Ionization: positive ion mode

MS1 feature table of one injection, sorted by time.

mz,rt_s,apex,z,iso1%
577.550,1027,4.2e1,-,-
670.628,1027,3.8e1,-,-
569.591,1027,2.6e1,-,-
720.722,1027,2.3e1,-,-
466.436,1027,1.5e1,-,-
365.883,1027,1.3e1,-,-
644.611,1028,5.6e1,-,-
522.499,1028,4.4e1,-,-
672.645,1028,3.5e1,-,-
558.503,1028,3.3e1,-,-
700.679,1028,3.0e1,-,-
498.510,1028,2.3e1,-,-
217.108,1028,2.2e1,-,-
215.136,1028,1.5e1,-,-
619.592,1028,5.3e1,-,-
587.525,1028,3.7e1,-,-
413.266,1028,2.9e1,-,-
736.550,1028,2.5e1,-,-
747.543,1028,2.5e1,-,-
441.306,1028,2.4e1,-,-
443.340,1028,2.4e1,-,-
681.505,1028,2.1e1,-,-
493.459,1028,2.1e1,-,-
744.518,1028,1.8e1,-,-
614.555,1029,5.6e1,-,-
574.539,1029,4.9e1,-,-
678.681,1029,4.8e1,-,-
565.553,1029,4.4e1,-,-
136.025,1029,1.7e1,-,-
105.960,1029,1.1e1,-,-
616.572,1029,6.0e1,-,-
633.611,1029,5.1e1,-,-
605.584,1029,4.9e1,-,-
413.275,1029,3.1e1,-,-
158.963,1029,2.5e1,-,-
571.467,1029,2.4e1,-,-
671.608,1029,2.3e1,-,-
265.969,1029,2.1e1,-,-
597.521,1029,1.7e1,-,-
301.157,1029,1.2e1,-,-
149.933,1029,1.1e1,-,-
562.524,1030,5.9e1,-,-
676.672,1030,5.8e1,-,-
581.567,1030,4.4e1,-,-
663.660,1030,4.0e1,-,-
555.562,1030,3.3e1,-,-
535.500,1030,3.2e1,-,-
719.708,1030,2.4e1,-,-
452.411,1030,2.0e1,-,-
229.142,1030,1.9e1,-,-
581.575,1030,5.4e1,-,-
574.528,1030,4.3e1,-,-
560.519,1030,4.1e1,-,-
613.539,1030,2.7e1,-,-
588.552,1031,5.0e1,-,-
548.517,1031,4.7e1,-,-
651.661,1031,3.6e1,-,-
626.559,1031,2.5e1,-,-
399.310,1031,2.5e1,-,-
570.615,1031,1.7e1,-,-
538.536,1031,5.9e1,-,-
659.631,1031,3.6e1,-,-
698.226,1031,3.3e1,1,64
490.422,1031,2.2e1,-,-
726.680,1031,2.0e1,-,-
609.612,1032,5.4e1,-,-
684.206,1032,4.1e1,-,-
731.676,1032,2.8e1,-,-
695.649,1032,2.3e1,-,-
652.665,1033,5.4e1,-,-
540.545,1033,4.3e1,-,-
628.580,1033,4.1e1,-,-
273.173,1033,3.9e1,-,-
549.525,1033,3.8e1,-,-
647.623,1033,3.8e1,-,-
691.677,1033,3.5e1,-,-
641.580,1033,2.6e1,-,-
102.092,1033,1.9e1,-,-
702.542,1033,1.1e1,-,-
579.562,1033,5.0e1,-,-
649.633,1033,5.0e1,-,-
537.513,1033,4.9e1,-,-
658.614,1033,4.8e1,-,-
656.626,1033,4.2e1,-,-
631.601,1033,4.1e1,-,-
561.514,1033,3.7e1,-,-
533.473,1033,3.4e1,-,-
657.601,1033,3.3e1,-,-
419.320,1033,3.3e1,-,-
694.491,1033,2.5e1,-,-
524.520,1034,5.1e1,-,-
441.304,1034,3.8e1,-,-
708.702,1034,3.5e1,-,-
481.460,1034,1.5e1,-,-
331.216,1034,1.1e1,-,-
550.535,1034,5.8e1,-,-
558.516,1034,2.1e1,-,-
215.130,1034,1.7e1,-,-
797.762,1034,9.3e0,-,-
605.576,1035,6.2e1,-,-
616.582,1035,5.6e1,-,-
642.597,1035,4.6e1,-,-
551.531,1035,4.1e1,-,-
583.591,1035,3.3e1,-,-
716.697,1035,3.2e1,-,-
217.113,1035,2.8e1,-,-
541.550,1035,2.1e1,-,-
511.511,1035,2.1e1,-,-
304.978,1035,1.1e1,-,-
562.525,1035,5.7e1,-,-
662.660,1035,5.7e1,-,-
617.577,1035,4.9e1,-,-
628.587,1035,4.4e1,-,-
599.528,1035,3.8e1,-,-
684.642,1035,3.5e1,-,-
498.498,1035,2.4e1,-,-
555.458,1035,2.2e1,-,-
129.989,1035,1.9e1,-,-
516.454,1035,1.7e1,-,-
526.532,1036,5.5e1,-,-
591.565,1036,5.4e1,-,-
623.639,1036,4.1e1,-,-
534.504,1036,3.7e1,-,-
720.706,1036,3.5e1,-,-
670.615,1036,3.2e1,-,-
535.495,1036,3.1e1,-,-
355.286,1036,2.3e1,-,-
567.553,1036,4.2e1,-,-
487.371,1036,3.2e1,-,-
533.488,1036,3.0e1,-,-
507.472,1036,2.7e1,-,-
671.609,1036,2.3e1,-,-
736.752,1036,2.2e1,-,-
464.403,1036,1.5e1,-,-
105.956,1036,1.4e1,-,-
597.612,1037,3.8e1,-,-
677.673,1037,3.6e1,-,-
226.956,1037,3.2e1,-,-
563.529,1037,4.5e1,-,-
553.556,1037,4.4e1,-,-
522.511,1037,4.2e1,-,-
523.502,1037,3.3e1,-,-
559.503,1037,3.0e1,-,-
698.649,1037,2.5e1,-,-
556.594,1037,2.4e1,-,-
399.301,1037,2.3e1,-,-
497.455,1037,2.1e1,-,-
486.496,1037,1.2e1,-,-
588.548,1038,5.3e1,-,-
537.521,1038,3.7e1,-,-
339.350,1038,3.5e1,-,-
629.563,1038,3.4e1,-,-
573.518,1038,3.2e1,-,-
443.347,1038,2.8e1,-,-
512.512,1038,2.6e1,-,-
170.097,1038,1.4e1,-,-
530.450,1038,1.1e1,-,-
635.622,1038,5.0e1,-,-
575.533,1038,4.5e1,-,-
561.515,1038,3.8e1,-,-
693.702,1038,2.9e1,-,-
492.461,1038,1.7e1,-,-
660.646,1039,5.7e1,-,-
672.630,1039,4.8e1,-,-
577.542,1039,4.6e1,-,-
536.512,1039,4.5e1,-,-
600.550,1039,3.7e1,-,-
526.527,1039,3.4e1,-,-
476.433,1039,1.0e1,-,-
539.540,1039,3.3e1,-,-
511.511,1039,2.4e1,-,-
493.452,1039,1.9e1,-,-
502.430,1039,1.4e1,-,-
624.631,1040,5.9e1,-,-
590.558,1040,5.5e1,-,-
603.566,1040,4.5e1,-,-
391.298,1040,2.5e1,-,-
399.319,1040,2.2e1,-,-
557.458,1040,2.1e1,-,-
621.612,1040,6.2e1,-,-
678.675,1040,5.4e1,-,-
704.683,1040,4.6e1,-,-
645.618,1040,4.2e1,-,-
629.582,1040,3.8e1,-,-
587.529,1040,3.2e1,-,-
532.475,1040,2.9e1,-,-
519.466,1040,2.3e1,-,-
484.485,1040,2.2e1,-,-
378.354,1040,1.1e1,-,-
630.595,1041,5.7e1,-,-
615.563,1041,4.3e1,-,-
525.519,1041,3.3e1,-,-
693.687,1041,3.1e1,-,-
506.469,1041,3.0e1,-,-
655.600,1041,2.9e1,-,-
571.489,1041,2.8e1,-,-
715.678,1041,2.7e1,-,-
705.716,1042,2.5e1,-,-
112.090,1042,2.4e1,-,-
542.574,1042,1.8e1,-,-
715.712,1042,1.4e1,-,-
609.619,1042,4.2e1,-,-
508.495,1042,3.5e1,-,-
535.505,1042,3.2e1,-,-
265.969,1042,3.2e1,-,-
558.500,1042,2.8e1,-,-
556.585,1042,2.4e1,-,-
544.483,1042,2.3e1,-,-
406.341,1042,2.0e1,-,-
352.358,1043,5.3e1,-,-
602.571,1043,5.1e1,-,-
589.544,1043,4.3e1,-,-
643.592,1043,3.2e1,-,-
714.699,1043,2.8e1,-,-
483.455,1043,1.7e1,-,-
692.687,1043,4.6e1,-,-
549.516,1043,4.3e1,-,-
560.525,1043,4.0e1,-,-
510.504,1043,3.4e1,-,-
696.665,1043,2.9e1,-,-
158.964,1043,2.5e1,-,-
695.671,1043,2.5e1,-,-
129.991,1043,2.4e1,-,-
136.027,1043,1.9e1,-,-
170.097,1043,1.1e1,-,-
614.572,1044,4.3e1,-,-
702.677,1044,4.1e1,-,-
600.537,1044,3.6e1,-,-
663.654,1044,3.1e1,-,-
512.522,1044,2.8e1,-,-
543.475,1044,2.3e1,-,-
105.959,1044,1.6e1,-,-
540.553,1044,5.0e1,1,44
588.541,1044,4.7e1,-,-
561.513,1044,4.3e1,-,-
273.173,1044,3.5e1,-,-
551.535,1045,4.2e1,-,-
524.512,1045,3.7e1,-,-
760.735,1045,1.9e1,-,-
741.686,1045,1.7e1,-,-
147.935,1045,1.4e1,-,-
420.335,1045,1.0e1,-,-
832.817,1045,9.4e0,-,-
526.527,1045,5.8e1,-,-
591.559,1045,4.8e1,-,-
700.665,1045,3.7e1,-,-
520.490,1045,2.8e1,-,-
522.490,1046,3.5e1,-,-
509.493,1046,2.4e1,-,-
726.691,1046,2.5e1,-,-
716.679,1046,2.4e1,-,-
102.092,1046,2.3e1,-,-
770.743,1046,1.2e1,-,-
441.313,1046,1.2e1,-,-
593.582,1047,5.9e1,-,-
603.557,1047,5.2e1,-,-
554.566,1047,4.9e1,-,-
579.563,1047,4.8e1,-,-
688.675,1047,4.6e1,-,-
656.601,1047,4.3e1,-,-
628.579,1047,3.6e1,-,-
553.547,1047,3.4e1,-,-
158.968,1047,2.6e1,-,-
477.429,1047,1.6e1,-,-
107.969,1047,1.1e1,-,-
602.558,1047,5.7e1,-,-
560.522,1047,3.7e1,-,-
746.725,1047,2.0e1,1,65
157.088,1047,1.1e1,-,-
550.538,1048,5.5e1,-,-
642.589,1048,4.7e1,-,-
637.625,1048,4.3e1,-,-
537.513,1048,3.6e1,-,-
533.477,1048,3.0e1,-,-
265.967,1048,2.4e1,-,-
505.455,1048,2.4e1,-,-
616.573,1048,5.8e1,-,-
536.518,1048,5.1e1,-,-
563.537,1048,4.1e1,-,-
675.660,1048,3.6e1,-,-
659.633,1048,3.2e1,-,-
732.729,1048,2.9e1,-,-
496.492,1048,2.7e1,-,-
671.624,1048,2.6e1,-,-
518.472,1048,2.0e1,-,-
495.467,1048,2.0e1,-,-
399.314,1048,1.4e1,-,-
621.598,1049,5.1e1,-,-
551.524,1049,5.1e1,-,-
574.536,1049,4.7e1,-,-
259.155,1049,1.2e1,-,-
573.508,1049,3.7e1,-,-
643.592,1049,3.3e1,-,-
546.509,1049,3.1e1,-,-
612.555,1049,3.0e1,-,-
657.613,1049,3.0e1,-,-
136.023,1049,1.9e1,-,-
529.444,1049,1.9e1,-,-
438.395,1049,1.7e1,-,-
631.594,1050,4.4e1,-,-
226.958,1050,3.8e1,-,-
663.650,1050,3.8e1,-,-
718.715,1050,3.3e1,-,-
391.290,1050,2.1e1,-,-
495.474,1050,1.5e1,-,-
717.636,1050,1.4e1,-,-
548.516,1050,5.1e1,-,-
567.565,1050,5.1e1,-,-
585.517,1050,2.9e1,-,-
555.576,1050,2.9e1,-,-
265.963,1050,2.6e1,-,-
505.449,1050,1.8e1,-,-
729.669,1050,1.7e1,-,-
564.552,1051,6.2e1,-,-
630.586,1051,5.6e1,-,-
605.580,1051,5.2e1,-,-
586.540,1051,3.6e1,-,-
558.502,1051,3.1e1,-,-
721.708,1051,2.4e1,-,-
503.443,1051,1.9e1,-,-
541.449,1051,1.2e1,-,-
538.532,1051,5.7e1,1,55
690.681,1051,4.6e1,-,-
522.499,1051,4.3e1,-,-
587.522,1051,3.9e1,-,-
547.498,1051,3.6e1,-,-
339.348,1051,2.8e1,-,-
509.482,1051,2.4e1,-,-
528.550,1051,2.2e1,-,-
527.544,1051,1.8e1,-,-
576.535,1052,5.5e1,-,-
579.566,1052,4.8e1,-,-
536.509,1052,4.3e1,-,-
535.511,1052,3.6e1,-,-
533.487,1052,2.6e1,-,-
480.463,1052,1.8e1,-,-
478.432,1052,1.8e1,-,-
406.337,1052,1.7e1,-,-
170.102,1052,1.4e1,-,-
124.090,1052,1.3e1,-,-
173.082,1052,1.2e1,-,-
182.192,1052,4.5e1,-,-
577.541,1052,3.9e1,-,-
526.521,1052,3.3e1,-,-
519.469,1052,2.6e1,-,-
541.550,1052,1.6e1,-,-
644.609,1053,5.3e1,-,-
591.560,1053,4.8e1,-,-
539.529,1053,3.7e1,-,-
523.496,1053,2.9e1,-,-
684.640,1053,2.8e1,-,-
498.510,1053,2.2e1,-,-
747.748,1053,1.6e1,-,-
562.536,1053,5.5e1,-,-
702.670,1053,4.1e1,-,-
546.499,1053,3.8e1,-,-
586.521,1053,3.0e1,-,-
149.029,1053,1.3e1,-,-
688.655,1054,5.2e1,-,-
504.442,1054,1.8e1,-,-
489.418,1054,1.7e1,-,-
652.669,1054,4.4e1,-,-
633.612,1054,3.6e1,-,-
496.493,1054,3.0e1,-,-
493.441,1054,2.2e1,-,-
538.536,1055,5.1e1,-,-
112.089,1055,2.2e1,-,-
755.706,1055,9.7e0,-,-
273.171,1055,4.0e1,-,-
518.465,1055,2.4e1,-,-
143.159,1055,1.8e1,-,-
477.424,1055,1.4e1,-,-
147.987,1055,1.3e1,-,-
614.549,1056,4.5e1,-,-
642.573,1056,3.7e1,-,-
534.501,1056,3.5e1,-,-
145.984,1056,3.2e1,-,-
508.482,1056,2.9e1,-,-
599.520,1056,2.7e1,-,-
705.674,1056,2.5e1,-,-
581.569,1056,5.1e1,-,-
607.598,1056,4.8e1,-,-
649.633,1056,3.7e1,-,-
573.520,1056,3.4e1,-,-
738.711,1056,1.5e1,-,-
365.891,1056,1.1e1,-,-
475.404,1056,1.1e1,-,-
676.656,1057,6.1e1,-,-
141.140,1057,3.8e1,-,-
545.480,1057,2.6e1,-,-
673.654,1057,2.3e1,-,-
544.485,1057,1.8e1,-,-
598.827,1057,1.2e1,-,-
265.966,1057,6.0e1,-,-
609.614,1057,4.9e1,-,-
617.566,1057,4.4e1,-,-
659.611,1057,3.3e1,-,-
643.602,1057,3.1e1,-,-
566.896,1057,3.0e1,-,-
520.486,1058,3.3e1,-,-
